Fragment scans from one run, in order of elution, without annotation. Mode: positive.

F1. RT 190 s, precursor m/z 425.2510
Strong, above 30% of base peak | 64.0210 / 425.2518
Medium, 10-30% | 114.0914
Weak, below 10% | 58.0737 / 89.0684 / 209.1641 / 422.7844

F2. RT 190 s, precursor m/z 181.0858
Strong, above 30% of base peak | 121.0648 / 151.0751 / 153.0907
Medium, 10-30% | 138.0673 / 166.0621 / 181.0856
Weak, below 10% | 123.0804 / 152.0784

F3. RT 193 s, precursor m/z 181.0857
Strong, above 30% of base peak | 121.0648 / 151.0751 / 153.0907
Medium, 10-30% | 138.0673 / 166.0621 / 181.0856
Weak, below 10% | 123.0804 / 152.0784

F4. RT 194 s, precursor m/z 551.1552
Strong, above 30% of base peak | 163.0385
Medium, 10-30% | 105.0335 / 114.0912 / 123.0439
Weak, below 10% | 66.0054 / 66.0082 / 135.0441 / 375.0262

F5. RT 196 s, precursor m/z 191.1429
Strong, above 30% of base peak | 71.0496 / 105.0699 / 107.0856 / 109.1012 / 121.1011 / 131.0852 / 133.1009 / 147.1165 / 173.1320 / 191.1425

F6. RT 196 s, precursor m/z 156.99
Strong, above 30% of base peak | 74.9380 / 106.9921 / 115.9641 / 125.0024
Medium, 10-30% | 78.9974 / 92.9484 / 97.0078 / 126.9554 / 133.9744
Weak, below 10% | 53.9398

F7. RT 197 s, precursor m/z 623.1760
Strong, above 30% of base peak | 175.0387 / 207.0648 / 297.0751
Medium, 10-30% | 147.0437
Weak, below 10% | 114.0915 / 119.0492 / 208.0681 / 267.0646 / 279.0640 / 298.0793

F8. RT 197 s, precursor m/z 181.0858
Strong, above 30% of base peak | 121.0646 / 151.0750 / 153.0906
Medium, 10-30% | 116.9718 / 135.1165 / 138.0672 / 166.0621 / 181.0856
Weak, below 10% | 93.0701 / 107.0856

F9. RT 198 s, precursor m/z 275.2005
Strong, above 30% of base peak | 81.0702 / 91.0544 / 105.0700 / 107.0856 / 119.0855 / 133.1010 / 147.1166 / 275.2000
Medium, 10-30% | 93.0701 / 145.1005

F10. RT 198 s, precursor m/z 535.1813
Strong, above 30% of base peak | 153.0179 / 257.0802
Medium, 10-30% | 89.0600 / 171.0283 / 195.0285
Weak, below 10% | 258.0836

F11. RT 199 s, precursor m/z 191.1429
Strong, above 30% of base peak | 107.0857 / 135.0802 / 173.1321 / 191.1427
Medium, 10-30% | 105.9632 / 109.1012 / 121.1013 / 131.0853 / 133.1012 / 147.1169

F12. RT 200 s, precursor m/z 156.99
Strong, above 30% of base peak | 74.9380 / 106.9921 / 115.9641 / 125.0024
Medium, 10-30% | 78.9974 / 92.9483 / 97.0078 / 133.9745
Weak, below 10% | 53.9398 / 126.9553

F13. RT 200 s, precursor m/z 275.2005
Strong, above 30% of base peak | 81.0703 / 91.0545 / 93.0702 / 105.0701 / 107.0856 / 119.0855 / 133.1010 / 145.1010 / 147.1166 / 275.2000

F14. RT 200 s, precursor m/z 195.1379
Strong, above 30% of base peak | 67.0547 / 79.0547 / 81.0703 / 90.9478 / 93.0701 / 95.0858 / 107.0858 / 118.9249 / 133.1012 / 135.1166

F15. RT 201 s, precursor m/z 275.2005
Strong, above 30% of base peak | 81.0702 / 91.0545 / 93.0701 / 95.0857 / 105.0700 / 107.0856 / 119.0855 / 133.1010 / 147.1166 / 275.2001

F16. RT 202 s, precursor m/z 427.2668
Strong, above 30% of base peak | 427.2662
Weak, below 10% | 83.0860 / 98.9288 / 114.0914 / 121.0281 / 135.1164 / 198.7979 / 349.4055

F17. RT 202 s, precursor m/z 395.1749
Strong, above 30% of base peak | 98.0967 / 311.1168
Medium, 10-30% | 182.1537

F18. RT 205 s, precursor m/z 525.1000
Strong, above 30% of base peak | 329.0104 / 347.0213 / 352.0268
Weak, below 10% | 131.0492 / 265.9509 / 310.9983 / 330.0130 / 348.0240 / 353.0316 / 384.0281

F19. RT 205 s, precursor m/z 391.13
Strong, above 30% of base peak | 257.0808 / 258.0842
Medium, 10-30% | 131.0492 / 132.0525 / 149.0233 / 153.0182 / 154.0215 / 259.0865

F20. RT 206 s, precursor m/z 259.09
Strong, above 30% of base peak | 131.0493 / 132.0526 / 153.0183 / 154.0216 / 259.0867
Medium, 10-30% | 155.0229
Weak, below 10% | 103.0547 / 104.0579 / 133.0553 / 174.0632

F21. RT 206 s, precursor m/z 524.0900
Strong, above 30% of base peak | 329.0108 / 347.0216 / 352.0272
Weak, below 10% | 131.0492 / 265.9508 / 310.9994 / 328.0120 / 346.0235 / 383.0203 / 384.0292

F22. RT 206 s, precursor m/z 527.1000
Strong, above 30% of base peak | 331.0110 / 349.0217
Medium, 10-30% | 285.0056 / 303.0169 / 329.0099 / 330.0132 / 348.0236 / 353.0311 / 354.0283 / 372.0381

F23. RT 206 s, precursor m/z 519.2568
Strong, above 30% of base peak | 357.2035
Medium, 10-30% | 358.2069 / 519.2563

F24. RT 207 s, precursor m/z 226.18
Strong, above 30% of base peak | 81.0704 / 83.0861 / 91.0547 / 95.0860 / 97.1016 / 107.0859 / 121.1014 / 163.1481 / 180.1746 / 226.1799

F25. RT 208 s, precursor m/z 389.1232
Strong, above 30% of base peak | 257.0805
Medium, 10-30% | 131.0491 / 153.0181
Weak, below 10% | 258.0850

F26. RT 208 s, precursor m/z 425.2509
Strong, above 30% of base peak | 425.2503
Weak, below 10% | 95.0855 / 114.0914 / 131.0844 / 198.8409 / 236.8778 / 319.1526 / 325.3572

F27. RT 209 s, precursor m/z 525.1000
Strong, above 30% of base peak | 63.9335 / 329.0099 / 347.0205 / 352.0275
Weak, below 10% | 78.8996 / 114.0912 / 118.9716 / 179.1303 / 330.0162 / 354.0202

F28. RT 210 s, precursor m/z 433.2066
Strong, above 30% of base peak | 155.0700
Medium, 10-30% | 111.0442 / 173.0804
Weak, below 10% | 55.0548 / 83.0494 / 127.0750 / 217.1068

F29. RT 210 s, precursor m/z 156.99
Strong, above 30% of base peak | 74.9380 / 106.9921 / 115.9641 / 125.0024
Medium, 10-30% | 92.9483 / 97.0078 / 126.9553 / 133.9744
Weak, below 10% | 53.9397 / 78.9974

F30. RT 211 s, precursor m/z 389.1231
Strong, above 30% of base peak | 257.0803
Medium, 10-30% | 131.0490 / 153.0180
Weak, below 10% | 258.0841

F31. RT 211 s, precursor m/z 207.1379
Strong, above 30% of base peak | 109.0648 / 111.0804 / 115.9640 / 147.1164 / 149.0956 / 151.0751 / 184.9687 / 189.1270 / 207.1373
Medium, 10-30% | 165.1272

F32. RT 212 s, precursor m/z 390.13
Strong, above 30% of base peak | 149.0231 / 257.0803 / 258.0835
Medium, 10-30% | 131.0487 / 153.0178
Weak, below 10% | 71.0860

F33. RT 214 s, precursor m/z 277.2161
Strong, above 30% of base peak | 67.0547 / 79.0545 / 81.0703 / 93.0702 / 95.0858 / 107.0856 / 109.1013 / 121.1012 / 135.1166 / 277.2158

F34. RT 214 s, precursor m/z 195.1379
Strong, above 30% of base peak | 67.0547 / 79.0546 / 81.0702 / 93.0701 / 95.0857 / 107.0856 / 118.9250 / 133.1010 / 135.1165
Medium, 10-30% | 91.0545

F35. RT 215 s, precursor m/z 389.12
Strong, above 30% of base peak | 257.0804
Medium, 10-30% | 131.0490 / 153.0181
Weak, below 10% | 258.0834

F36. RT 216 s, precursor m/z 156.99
Strong, above 30% of base peak | 74.9380 / 106.9921 / 115.9641 / 125.0024
Medium, 10-30% | 78.9974 / 92.9483 / 97.0078 / 126.9553 / 133.9745
Weak, below 10% | 53.9397

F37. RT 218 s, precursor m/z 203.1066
Strong, above 30% of base peak | 143.0856 / 171.0802 / 175.1115 / 188.0830 / 203.1062
Medium, 10-30% | 84.9602 / 105.0699 / 145.1011 / 172.0868 / 173.0958

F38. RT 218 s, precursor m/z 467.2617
Strong, above 30% of base peak | 64.0900 / 407.2399
Medium, 10-30% | 64.0864 / 467.2587
Weak, below 10% | 114.0914 / 153.0176 / 161.0950 / 295.1503 / 389.2284 / 408.2426

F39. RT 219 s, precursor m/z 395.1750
Strong, above 30% of base peak | 98.0966 / 311.1165
Medium, 10-30% | 182.1535

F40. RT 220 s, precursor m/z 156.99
Strong, above 30% of base peak | 106.9921 / 115.9641 / 125.0025
Medium, 10-30% | 74.9380 / 78.9974 / 92.9483 / 97.0078 / 133.9744
Weak, below 10% | 53.9398 / 126.9553

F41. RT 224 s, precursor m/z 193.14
Strong, above 30% of base peak | 119.0492
Medium, 10-30% | 120.0525 / 193.1416
Weak, below 10% | 72.0449 / 100.0759

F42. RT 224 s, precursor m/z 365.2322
Strong, above 30% of base peak | 67.0548 / 81.0703 / 91.0546 / 93.0702 / 105.0704 / 119.0857 / 131.0854 / 145.1010 / 147.0802 / 273.1852

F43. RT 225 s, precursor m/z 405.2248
Strong, above 30% of base peak | 405.2234
Medium, 10-30% | 114.0916
Weak, below 10% | 97.9281 / 128.9365 / 134.8755 / 225.1098

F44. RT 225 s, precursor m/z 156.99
Strong, above 30% of base peak | 106.9921 / 115.9642 / 125.0025
Medium, 10-30% | 74.9380 / 92.9484 / 97.0079 / 133.9745
Weak, below 10% | 53.9397 / 78.9975 / 126.9554

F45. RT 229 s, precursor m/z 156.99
Strong, above 30% of base peak | 74.9380 / 106.9921 / 115.9641 / 125.0024
Medium, 10-30% | 92.9483 / 97.0078 / 133.9744
Weak, below 10% | 53.9397 / 78.9975 / 126.9553

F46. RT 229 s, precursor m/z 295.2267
Strong, above 30% of base peak | 71.0496 / 81.0702 / 95.0859 / 99.0808 / 107.0855 / 127.1116 / 133.1011 / 173.1320 / 191.1429
Medium, 10-30% | 105.0699

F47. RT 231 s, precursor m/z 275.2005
Strong, above 30% of base peak | 81.0703 / 91.0545 / 105.0700 / 107.0857 / 119.0855 / 133.1010 / 145.1007 / 147.1166 / 275.1997
Medium, 10-30% | 131.0853

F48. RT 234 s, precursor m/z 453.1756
Strong, above 30% of base peak | 149.0231 / 155.0701 / 193.0493 / 237.0753
Medium, 10-30% | 55.0549 / 83.0495 / 111.0442 / 255.0860 / 281.1016
Weak, below 10% | 127.0752

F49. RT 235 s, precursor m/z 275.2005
Strong, above 30% of base peak | 81.0703 / 91.0546 / 95.0858 / 105.0701 / 107.0857 / 119.0856 / 133.1011 / 145.1010 / 147.1167 / 275.2002

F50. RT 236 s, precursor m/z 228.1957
Strong, above 30% of base peak | 67.0548 / 81.0703 / 83.0859 / 95.0858 / 109.1013
Medium, 10-30% | 55.0549 / 69.0704 / 97.1014 / 175.1479 / 212.0652

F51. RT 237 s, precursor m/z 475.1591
Strong, above 30% of base peak | 105.0337 / 475.1564
Medium, 10-30% | 114.0912
Weak, below 10% | 110.8600 / 120.0048 / 192.9973 / 243.1555 / 244.0065

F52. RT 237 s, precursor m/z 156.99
Strong, above 30% of base peak | 74.9380 / 106.9921 / 115.9641 / 125.0025
Medium, 10-30% | 97.0079 / 133.9745
Weak, below 10% | 78.9974 / 92.9484 / 102.0915 / 126.9553

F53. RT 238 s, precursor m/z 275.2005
Strong, above 30% of base peak | 81.0703 / 91.0544 / 93.0701 / 105.0700 / 119.0855 / 133.1010 / 147.1165 / 275.1999
Medium, 10-30% | 107.0857 / 145.1010

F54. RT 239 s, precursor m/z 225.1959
Strong, above 30% of base peak | 100.1122 / 225.1957
Medium, 10-30% | 83.0858 / 143.1177
Weak, below 10% | 61.0403

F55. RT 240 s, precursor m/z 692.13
Strong, above 30% of base peak | 257.0804
Medium, 10-30% | 131.0490 / 153.0180 / 258.0840
Weak, below 10% | 171.0285 / 277.0339 / 303.0132

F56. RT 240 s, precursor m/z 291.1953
Strong, above 30% of base peak | 67.0548 / 79.0546 / 81.0703 / 97.1015 / 107.0857 / 119.0855 / 131.0853 / 135.0803 / 145.1008 / 147.0801

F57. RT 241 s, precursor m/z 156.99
Strong, above 30% of base peak | 106.9921 / 115.9642 / 125.0025
Medium, 10-30% | 74.9380 / 92.9484 / 97.0079 / 133.9745
Weak, below 10% | 53.9397 / 78.9974 / 126.9554

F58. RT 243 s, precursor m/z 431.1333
Strong, above 30% of base peak | 257.0804
Medium, 10-30% | 131.0488 / 153.0180 / 431.1307
Weak, below 10% | 258.0838

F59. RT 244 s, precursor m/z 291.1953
Strong, above 30% of base peak | 79.0547 / 81.0702 / 93.0700 / 105.0699 / 109.0648 / 119.0856 / 131.0853 / 135.0803 / 145.1009 / 147.0802

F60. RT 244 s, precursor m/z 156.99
Strong, above 30% of base peak | 74.9380 / 106.9921 / 115.9641 / 125.0024
Medium, 10-30% | 92.9484 / 97.0078 / 133.9745
Weak, below 10% | 53.9397 / 78.9974 / 126.9553

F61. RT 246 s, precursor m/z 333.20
Strong, above 30% of base peak | 301.1766
Medium, 10-30% | 333.2024
Weak, below 10% | 50.8952 / 80.0236 / 193.8679 / 208.8547 / 217.1194 / 286.8538 / 302.1810 / 308.8420

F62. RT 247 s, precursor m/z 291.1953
Strong, above 30% of base peak | 67.0547 / 79.0546 / 81.0703 / 91.0546 / 97.1014 / 107.0857 / 119.0855 / 131.0854 / 145.1010 / 147.0802

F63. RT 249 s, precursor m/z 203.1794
Strong, above 30% of base peak | 95.0858 / 109.1013 / 147.1165 / 203.1792
Medium, 10-30% | 81.0702 / 84.9604 / 107.0856 / 121.1013 / 133.1008 / 161.1318

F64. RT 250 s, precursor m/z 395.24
Strong, above 30% of base peak | 98.0967 / 311.1167
Medium, 10-30% | 182.1537
Weak, below 10% | 99.0998 / 312.1199 / 395.2378

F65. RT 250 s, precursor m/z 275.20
Strong, above 30% of base peak | 81.0703 / 91.0545 / 93.0703 / 95.0859 / 105.0702 / 107.0857 / 119.0855 / 133.1011 / 147.1165 / 275.1997

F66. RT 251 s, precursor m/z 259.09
Strong, above 30% of base peak | 131.0491 / 132.0525 / 153.0181 / 154.0215 / 259.0868
Medium, 10-30% | 155.0230
Weak, below 10% | 133.0552 / 151.0388 / 207.8757 / 225.8861

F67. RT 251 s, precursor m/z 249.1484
Strong, above 30% of base peak | 121.1012 / 147.1164 / 179.0701 / 207.1376 / 249.1482
Medium, 10-30% | 95.0859 / 113.0234 / 123.1168 / 189.1270 / 231.1374

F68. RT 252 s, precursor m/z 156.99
Strong, above 30% of base peak | 106.9921 / 115.9642 / 125.0025
Medium, 10-30% | 74.9380 / 97.0079 / 133.9745
Weak, below 10% | 53.9397 / 78.9974 / 92.9484 / 126.9553

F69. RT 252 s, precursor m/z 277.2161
Strong, above 30% of base peak | 67.0548 / 79.0547 / 81.0703 / 93.0702 / 95.0859 / 107.0857 / 121.1013 / 135.1167 / 137.0596 / 277.2159

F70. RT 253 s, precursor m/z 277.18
Strong, above 30% of base peak | 81.0703 / 93.0702 / 137.0595
Medium, 10-30% | 67.0548 / 79.0546 / 95.0858 / 107.0857 / 121.1011 / 133.1012 / 135.1169

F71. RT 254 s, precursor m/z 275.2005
Strong, above 30% of base peak | 81.0703 / 91.0545 / 93.0702 / 105.0700 / 107.0856 / 119.0855 / 131.0853 / 133.1010 / 147.1166 / 275.2001

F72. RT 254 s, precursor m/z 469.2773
Strong, above 30% of base peak | 64.0539 / 409.2556 / 469.2766
Medium, 10-30% | 283.1506 / 295.1523 / 391.2456
Weak, below 10% | 269.1342 / 410.2587

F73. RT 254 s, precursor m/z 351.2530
Strong, above 30% of base peak | 67.0547 / 79.0546 / 81.0703 / 91.0544 / 93.0702 / 95.0858 / 107.0857 / 111.0804 / 133.1011 / 147.1166

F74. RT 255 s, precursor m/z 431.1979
Strong, above 30% of base peak | 220.0867 / 313.1443 / 431.1973
Medium, 10-30% | 237.1132
Weak, below 10% | 195.0914 / 221.0901 / 314.1478

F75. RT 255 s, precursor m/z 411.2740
Strong, above 30% of base peak | 55.0549 / 67.0548 / 69.0704 / 81.0702 / 83.0857 / 93.0703 / 95.0857 / 109.1013 / 119.0858 / 121.1011

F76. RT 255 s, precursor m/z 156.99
Strong, above 30% of base peak | 74.9380 / 106.9921 / 115.9642 / 125.0025
Medium, 10-30% | 97.0079 / 133.9745
Weak, below 10% | 78.9974 / 92.9484 / 126.9554

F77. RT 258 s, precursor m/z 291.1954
Strong, above 30% of base peak | 79.0547 / 81.0703 / 93.0702 / 107.0857 / 109.0650 / 117.0702 / 119.0856 / 135.0804 / 145.1011 / 147.0804

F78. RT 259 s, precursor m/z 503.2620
Strong, above 30% of base peak | 341.2084
Medium, 10-30% | 342.2120 / 503.2611
Weak, below 10% | 185.0420

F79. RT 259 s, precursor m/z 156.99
Strong, above 30% of base peak | 106.9921 / 115.9642 / 125.0025
Medium, 10-30% | 74.9380 / 97.0078 / 133.9745
Weak, below 10% | 78.9974 / 92.9484 / 113.9637 / 126.9553

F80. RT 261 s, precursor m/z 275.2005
Strong, above 30% of base peak | 81.0703 / 91.0545 / 93.0701 / 95.0858 / 105.0701 / 107.0857 / 119.0855 / 133.1010 / 147.1165 / 275.2002

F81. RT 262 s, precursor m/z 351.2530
Strong, above 30% of base peak | 81.0703 / 93.0702 / 95.0857 / 107.0856 / 119.0856 / 121.1012 / 133.1011 / 147.1164 / 161.1320 / 259.2054

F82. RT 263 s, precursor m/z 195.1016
Strong, above 30% of base peak | 152.0829 / 165.0908 / 167.1064
Medium, 10-30% | 180.0778
Weak, below 10% | 135.0802 / 136.0882 / 137.0960 / 168.1098 / 195.1015

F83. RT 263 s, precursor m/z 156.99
Strong, above 30% of base peak | 74.9380 / 106.9921 / 115.9641 / 125.0025
Medium, 10-30% | 92.9484 / 97.0079 / 133.9745
Weak, below 10% | 78.9975 / 126.9553

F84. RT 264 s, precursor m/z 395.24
Strong, above 30% of base peak | 98.0967 / 311.1168
Medium, 10-30% | 182.1536
Weak, below 10% | 235.1301 / 312.1188 / 335.2188

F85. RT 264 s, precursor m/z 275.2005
Strong, above 30% of base peak | 93.0702 / 105.0701 / 107.0858 / 119.0856 / 121.1012 / 133.1010 / 147.1167 / 159.1169 / 173.1324 / 275.2003

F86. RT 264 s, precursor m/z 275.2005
Strong, above 30% of base peak | 105.0701 / 107.0858 / 119.0856 / 121.1011 / 133.1012 / 145.1010 / 147.1165 / 159.1166 / 173.1322 / 275.2000

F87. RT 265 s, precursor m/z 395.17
Strong, above 30% of base peak | 98.0967 / 311.1169
Medium, 10-30% | 182.1537
Weak, below 10% | 235.1294 / 312.1189

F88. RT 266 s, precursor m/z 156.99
Strong, above 30% of base peak | 106.9921 / 115.9641 / 125.0025
Medium, 10-30% | 74.9380 / 92.9484 / 97.0079 / 133.9745
Weak, below 10% | 78.9975 / 126.9554

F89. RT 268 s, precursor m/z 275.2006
Strong, above 30% of base peak | 64.0896 / 81.0704 / 91.0545 / 93.0702 / 105.0702 / 119.0856 / 133.1011 / 147.1167 / 159.1169 / 275.2004

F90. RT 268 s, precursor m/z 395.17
Strong, above 30% of base peak | 98.0966 / 311.1168
Medium, 10-30% | 182.1534
Weak, below 10% | 312.1196

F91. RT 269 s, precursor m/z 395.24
Strong, above 30% of base peak | 98.0966 / 311.1165
Medium, 10-30% | 182.1535
Weak, below 10% | 312.1200

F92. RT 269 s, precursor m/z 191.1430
Strong, above 30% of base peak | 71.0497 / 107.0856 / 109.1013 / 121.1011 / 131.0853 / 133.1010 / 147.1164 / 149.1321 / 173.1320 / 191.1428

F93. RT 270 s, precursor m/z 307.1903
Strong, above 30% of base peak | 83.0495 / 111.0442
Medium, 10-30% | 55.0548 / 57.0342 / 81.0704 / 91.0545 / 93.0700 / 95.0857 / 135.0804 / 147.0803

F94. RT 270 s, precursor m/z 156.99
Strong, above 30% of base peak | 74.9380 / 115.9642 / 125.0025
Medium, 10-30% | 97.0079 / 106.9922 / 133.9746
Weak, below 10% | 78.9974 / 92.9485 / 126.9555

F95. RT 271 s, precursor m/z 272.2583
Strong, above 30% of base peak | 58.0658 / 104.0708 / 272.2580
Medium, 10-30% | 57.0705
Weak, below 10% | 71.0860 / 85.1014

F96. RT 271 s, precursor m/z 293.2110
Strong, above 30% of base peak | 71.0860 / 83.0860 / 93.0702 / 95.0495 / 95.0858 / 107.0857 / 149.0960 / 151.1115 / 163.1115 / 177.1270

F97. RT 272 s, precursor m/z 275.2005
Strong, above 30% of base peak | 81.0703 / 91.0545 / 95.0858 / 105.0700 / 119.0855 / 133.1010 / 147.1166 / 159.1167 / 161.0958 / 275.1998

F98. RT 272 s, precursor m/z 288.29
Strong, above 30% of base peak | 88.0760 / 106.0864 / 288.2892
Medium, 10-30% | 57.0705 / 71.0860
Weak, below 10% | 70.0656 / 81.0703 / 85.1015 / 105.0699 / 119.0853

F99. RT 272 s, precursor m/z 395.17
Strong, above 30% of base peak | 98.0967 / 311.1168
Medium, 10-30% | 182.1535
Weak, below 10% | 195.0988

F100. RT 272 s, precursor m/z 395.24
Strong, above 30% of base peak | 98.0967 / 311.1169
Medium, 10-30% | 182.1535 / 395.2387
Weak, below 10% | 195.0988 / 335.2210

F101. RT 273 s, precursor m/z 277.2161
Strong, above 30% of base peak | 67.0547 / 69.0704 / 79.0546 / 81.0703 / 93.0702 / 95.0857 / 107.0857 / 111.0805 / 121.1012 / 135.1168

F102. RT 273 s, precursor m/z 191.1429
Strong, above 30% of base peak | 71.0496 / 107.0856 / 109.1013 / 121.1012 / 131.0853 / 133.1010 / 135.0805 / 147.1165 / 173.1322 / 191.1426

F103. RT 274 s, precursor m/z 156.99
Strong, above 30% of base peak | 74.9380 / 106.9921 / 115.9641 / 125.0025
Medium, 10-30% | 92.9484 / 97.0078 / 133.9745
Weak, below 10% | 78.9975 / 126.9555

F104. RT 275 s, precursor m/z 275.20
Strong, above 30% of base peak | 91.0545 / 105.0701 / 119.0855 / 133.1010 / 147.1165 / 275.1999
Medium, 10-30% | 81.0703 / 93.0701 / 95.0857 / 145.1009

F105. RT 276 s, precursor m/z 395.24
Strong, above 30% of base peak | 98.0967 / 311.1168
Medium, 10-30% | 182.1536
Weak, below 10% | 195.0983 / 312.1193 / 395.2387

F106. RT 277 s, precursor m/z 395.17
Strong, above 30% of base peak | 98.0967 / 311.1165
Medium, 10-30% | 182.1536
Weak, below 10% | 99.0999 / 312.1193

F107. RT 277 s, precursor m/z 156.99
Strong, above 30% of base peak | 115.9641 / 125.0025
Medium, 10-30% | 74.9380 / 97.0078 / 106.9921 / 133.9745
Weak, below 10% | 78.9974 / 92.9484

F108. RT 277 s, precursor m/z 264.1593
Strong, above 30% of base peak | 123.0440 / 166.0496
Medium, 10-30% | 57.0705 / 95.0494 / 111.0442 / 149.0231 / 264.1587
Weak, below 10% | 93.0338 / 124.0474 / 167.0537

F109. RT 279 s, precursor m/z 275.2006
Strong, above 30% of base peak | 81.0703 / 91.0545 / 93.0702 / 95.0858 / 105.0700 / 119.0855 / 133.1010 / 145.1009 / 147.1165 / 275.2000

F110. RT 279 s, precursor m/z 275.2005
Strong, above 30% of base peak | 81.0704 / 91.0545 / 93.0703 / 95.0858 / 105.0701 / 107.0857 / 119.0856 / 133.1010 / 147.1167 / 275.2002

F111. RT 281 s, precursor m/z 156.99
Strong, above 30% of base peak | 115.9641 / 125.0025
Medium, 10-30% | 74.9380 / 92.9484 / 97.0079 / 106.9921 / 133.9745
Weak, below 10% | 78.9974

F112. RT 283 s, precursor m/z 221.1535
Strong, above 30% of base peak | 161.1322 / 221.1531
Medium, 10-30% | 119.0858 / 133.1009 / 151.0757 / 174.9842
Weak, below 10% | 93.0702 / 95.0856 / 121.1012 / 203.1429

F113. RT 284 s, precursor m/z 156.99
Strong, above 30% of base peak | 74.9380 / 115.9641 / 125.0025
Medium, 10-30% | 97.0078 / 106.9921 / 133.9745
Weak, below 10% | 78.9974 / 92.9484

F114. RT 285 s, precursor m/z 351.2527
Strong, above 30% of base peak | 67.0548 / 71.0859 / 81.0703 / 93.0702 / 95.0858 / 99.0806 / 107.0855 / 119.0859 / 133.1012 / 179.1427

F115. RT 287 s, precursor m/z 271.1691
Strong, above 30% of base peak | 93.0703 / 107.0857 / 109.0649 / 113.9635 / 135.0804 / 171.1166 / 195.1166 / 211.1477 / 213.1272 / 271.1686

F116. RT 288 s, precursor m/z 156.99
Strong, above 30% of base peak | 74.9380 / 115.9641 / 125.0025
Medium, 10-30% | 92.9484 / 97.0079 / 106.9921 / 133.9745
Weak, below 10% | 78.9975

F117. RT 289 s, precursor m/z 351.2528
Strong, above 30% of base peak | 81.0703 / 93.0702 / 95.0858 / 107.0857 / 119.0858 / 121.1015 / 135.1167 / 137.0596 / 147.1169 / 259.2061

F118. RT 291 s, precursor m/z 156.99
Strong, above 30% of base peak | 74.9380 / 115.9642 / 125.0025
Medium, 10-30% | 92.9484 / 97.0079 / 106.9922 / 133.9746
Weak, below 10% | 78.9975

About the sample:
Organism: Euphorbiaceae
MS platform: Q-Exactive Plus
Preparation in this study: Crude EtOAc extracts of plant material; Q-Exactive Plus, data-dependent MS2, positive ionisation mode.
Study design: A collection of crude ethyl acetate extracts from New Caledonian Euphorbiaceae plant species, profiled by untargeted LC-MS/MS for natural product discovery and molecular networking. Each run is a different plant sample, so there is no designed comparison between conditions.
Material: plant crude extract
Method: Q-Exactive Plus, ddMS2, positive mode
Extract: ethyl acetate
Setting: New Caledonia
Project: New Caledonian Euphorbiaceae part1
Tags: euphorbiaceae, new-caledonia
